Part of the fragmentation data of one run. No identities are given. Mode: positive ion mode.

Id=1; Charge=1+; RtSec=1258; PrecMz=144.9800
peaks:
    121.9662 : 1000
    62.9295 : 167
    103.9556 : 106
    144.9823 : 40

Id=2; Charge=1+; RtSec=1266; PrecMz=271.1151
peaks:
    271.1153 : 1000
    135.0033 : 186
    124.0870 : 35
    255.7135 : 28
    57.0189 : 18

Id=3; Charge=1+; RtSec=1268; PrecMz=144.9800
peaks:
    121.9662 : 1000
    62.9295 : 162
    103.9556 : 111
    144.9822 : 38

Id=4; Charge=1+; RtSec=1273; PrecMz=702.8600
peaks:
    226.9516 : 1000
    158.9641 : 794
    90.9767 : 634
    362.9286 : 91
    227.2024 : 76
    315.1228 : 56
    294.1583 : 51

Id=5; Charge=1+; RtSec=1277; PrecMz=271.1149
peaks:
    271.1147 : 1000
    135.0033 : 219
    230.1404 : 41

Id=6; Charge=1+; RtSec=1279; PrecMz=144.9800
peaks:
    121.9662 : 1000
    62.9295 : 161
    103.9556 : 114
    144.9823 : 37

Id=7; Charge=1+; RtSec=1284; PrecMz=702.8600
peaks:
    226.9518 : 1000
    158.9641 : 663
    90.9767 : 504
    362.9268 : 76
    241.0956 : 52
    497.3019 : 41
    85.1011 : 38
    173.8443 : 36

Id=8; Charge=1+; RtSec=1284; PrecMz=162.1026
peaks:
    162.1024 : 1000
    139.0269 : 206
    121.0162 : 173
    90.9767 : 133
    116.9723 : 34
    81.0453 : 28
    53.9669 : 23

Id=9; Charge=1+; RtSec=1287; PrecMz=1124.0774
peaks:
    559.5176 : 1000
    587.5490 : 975
    560.5216 : 202
    713.8448 : 67
    588.5493 : 60
    1054.4769 : 59
    201.2245 : 55
    255.0519 : 50
    145.0265 : 49
    255.7141 : 48

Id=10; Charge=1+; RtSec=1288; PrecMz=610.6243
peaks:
    282.2785 : 1000
    310.3102 : 841
    309.3289 : 422
    299.3061 : 370
    281.2952 : 364
    565.5699 : 357
    327.3362 : 260
    135.0028 : 89
    150.0820 : 64
    91.9964 : 52

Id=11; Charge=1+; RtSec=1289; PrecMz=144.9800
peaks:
    121.9662 : 1000
    62.9295 : 172
    103.9556 : 112
    144.9823 : 38

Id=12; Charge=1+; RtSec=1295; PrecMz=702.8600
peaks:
    226.9517 : 1000
    90.9768 : 528
    158.9641 : 461
    362.9313 : 56
    631.1254 : 50
    567.6315 : 41
    294.9394 : 41
    567.9427 : 40
    130.9917 : 38
    166.8677 : 36

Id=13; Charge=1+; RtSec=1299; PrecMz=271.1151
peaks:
    271.1151 : 1000
    135.0030 : 333
    162.9972 : 42
    225.1111 : 34
    230.1390 : 30
    199.9893 : 26
    148.0875 : 25
    149.1134 : 25
    91.9231 : 24

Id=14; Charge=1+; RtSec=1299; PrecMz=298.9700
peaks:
    162.9979 : 1000
    90.9767 : 345
    230.9851 : 84
    184.8890 : 48
    90.0928 : 25
    159.1498 : 22
    64.9778 : 22
    77.8721 : 21

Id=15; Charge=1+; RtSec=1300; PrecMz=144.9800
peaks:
    121.9662 : 1000
    62.9295 : 155
    103.9556 : 112
    144.9822 : 43

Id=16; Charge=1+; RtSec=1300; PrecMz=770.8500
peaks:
    226.9516 : 1000
    158.9645 : 628
    90.9768 : 473
    362.9243 : 80
    341.6552 : 52
    356.0338 : 51
    108.9144 : 49
    211.9762 : 48
    79.8774 : 48
    129.1051 : 46

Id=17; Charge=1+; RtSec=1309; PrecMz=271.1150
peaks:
    271.1147 : 1000
    135.0030 : 312
    230.1410 : 50
    223.9775 : 38
    211.0766 : 37
    239.0847 : 34
    253.1250 : 34
    142.0598 : 32
    64.9777 : 28
    59.9882 : 27

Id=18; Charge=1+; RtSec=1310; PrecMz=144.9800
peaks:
    121.9662 : 1000
    62.9295 : 156
    103.9556 : 111
    144.9823 : 38

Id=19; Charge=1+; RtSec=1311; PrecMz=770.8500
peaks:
    226.9518 : 1000
    158.9643 : 417
    90.9765 : 384
    362.9271 : 79
    427.3206 : 49
    367.0581 : 44
    55.9202 : 42
    193.0578 : 36
    90.9231 : 36
    129.0354 : 34

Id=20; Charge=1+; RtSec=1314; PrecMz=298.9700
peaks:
    162.9981 : 1000
    90.9768 : 347
    184.8892 : 32
    234.1272 : 26

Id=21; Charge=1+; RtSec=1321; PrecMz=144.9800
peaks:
    121.9662 : 1000
    62.9295 : 170
    103.9556 : 113
    144.9823 : 39

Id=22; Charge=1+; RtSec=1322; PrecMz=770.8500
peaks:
    226.9524 : 1000
    158.9644 : 483
    90.9767 : 344
    362.9266 : 182
    604.5280 : 58
    571.1664 : 49
    308.1399 : 47
    131.8407 : 45
    64.9780 : 44
    55.9003 : 36

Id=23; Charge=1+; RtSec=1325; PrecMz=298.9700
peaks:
    162.9979 : 1000
    90.9767 : 295
    135.0036 : 46
    230.9855 : 40
    184.8892 : 33
    91.0232 : 24
    268.0305 : 23

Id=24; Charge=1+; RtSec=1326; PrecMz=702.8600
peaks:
    226.9518 : 1000
    158.9644 : 527
    90.9768 : 514
    362.9282 : 63
    294.9383 : 39
    59.0497 : 39
    478.3120 : 35
    286.0249 : 34
    529.1793 : 31
    387.4615 : 30

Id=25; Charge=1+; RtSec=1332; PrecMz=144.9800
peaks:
    121.9662 : 1000
    62.9295 : 148
    103.9556 : 111
    144.9823 : 39

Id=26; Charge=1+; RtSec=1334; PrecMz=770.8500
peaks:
    226.9518 : 1000
    90.9767 : 552
    158.9642 : 502
    362.9279 : 156
    142.0498 : 36

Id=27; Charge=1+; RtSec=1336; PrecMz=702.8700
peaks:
    226.9519 : 1000
    158.9642 : 572
    90.9767 : 472
    362.9279 : 123
    59.0498 : 49
    601.7164 : 24
    73.0291 : 24
    262.2612 : 24
    196.8290 : 23
    72.0389 : 23

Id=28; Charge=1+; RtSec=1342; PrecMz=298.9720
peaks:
    162.9979 : 1000
    90.9767 : 361
    230.9858 : 44
    135.0027 : 34
    184.8892 : 26
    181.0352 : 23

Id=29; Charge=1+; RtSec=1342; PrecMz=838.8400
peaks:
    226.9514 : 1000
    158.9643 : 506
    90.9769 : 372
    362.9304 : 74
    430.9147 : 71
    355.1070 : 56
    112.8725 : 55
    132.8670 : 53
    337.2174 : 53
    73.9465 : 51

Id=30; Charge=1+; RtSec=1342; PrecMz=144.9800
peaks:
    121.9662 : 1000
    62.9295 : 155
    103.9556 : 111
    144.9822 : 40

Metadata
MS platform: Q-Exactive plus
Study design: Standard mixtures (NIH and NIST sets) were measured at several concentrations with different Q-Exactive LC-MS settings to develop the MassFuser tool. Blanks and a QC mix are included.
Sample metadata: material: NIH standard mixture; method: MS1 resolution 35K, TOP4; dose: concentration level 4; run type: standard
Study: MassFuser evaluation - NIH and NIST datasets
